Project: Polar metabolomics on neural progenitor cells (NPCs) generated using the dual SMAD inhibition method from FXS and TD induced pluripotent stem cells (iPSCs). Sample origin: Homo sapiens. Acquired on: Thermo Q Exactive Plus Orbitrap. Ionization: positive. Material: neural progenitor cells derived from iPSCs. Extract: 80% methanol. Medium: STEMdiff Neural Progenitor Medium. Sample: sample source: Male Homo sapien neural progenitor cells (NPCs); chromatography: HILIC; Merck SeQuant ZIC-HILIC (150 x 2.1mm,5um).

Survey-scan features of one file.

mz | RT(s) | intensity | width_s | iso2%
284.196 | 466 | 2.2e5 | 7 | -
392.105 | 466 | 1.8e5 | 6 | -
323.000 | 466 | 1.8e5 | 7 | -
141.139 | 466 | 1.4e5 | 40 | -
208.100 | 466 | 1.4e5 | 9 | -
199.108 | 466 | 1.3e5 | 20 | -
116.107 | 466 | 1.3e5 | 70 | -
180.003 | 466 | 1.2e5 | 7 | -
290.134 | 466 | 1.0e5 | 10 | -
95.086 | 466 | 1.0e5 | 46 | -
286.139 | 466 | 9.9e4 | 10 | -
176.143 | 466 | 7.8e4 | 14 | -
284.294 | 466 | 7.1e4 | 19 | -
89.108 | 468 | 5.5e5 | 11 | -
232.042 | 468 | 5.0e5 | 14 | -
250.051 | 468 | 4.5e5 | 10 | -
390.105 | 468 | 2.4e5 | 20 | -
375.198 | 468 | 1.9e5 | 8 | -
212.064 | 468 | 1.7e5 | 6 | -
180.062 | 468 | 1.6e5 | 6 | -
76.040 | 468 | 1.5e5 | 63 | -
193.134 | 468 | 1.4e5 | 27 | -
112.076 | 468 | 1.2e5 | 21 | -
112.112 | 468 | 1.1e5 | 6 | -
76.076 | 468 | 1.0e5 | 9 | -
107.061 | 469 | 5.6e5 | 11 | -
335.094 | 469 | 4.1e5 | 13 | -
314.138 | 469 | 3.3e5 | 7 | -
198.043 | 469 | 2.7e5 | 8 | -
380.151 | 469 | 2.6e5 | 6 | -
129.139 | 469 | 2.4e5 | 28 | -
98.060 | 469 | 2.3e5 | 18 | -
261.087 | 469 | 2.0e5 | 8 | -
220.118 | 469 | 1.9e5 | 14 | -
283.075 | 469 | 1.8e5 | 7 | -
161.092 | 469 | 1.6e5 | 8 | -
121.063 | 469 | 1.4e5 | 10 | -
233.063 | 471 | 3.8e5 | 14 | -
103.059 | 471 | 3.8e5 | 11 | -
213.090 | 471 | 1.6e5 | 10 | -
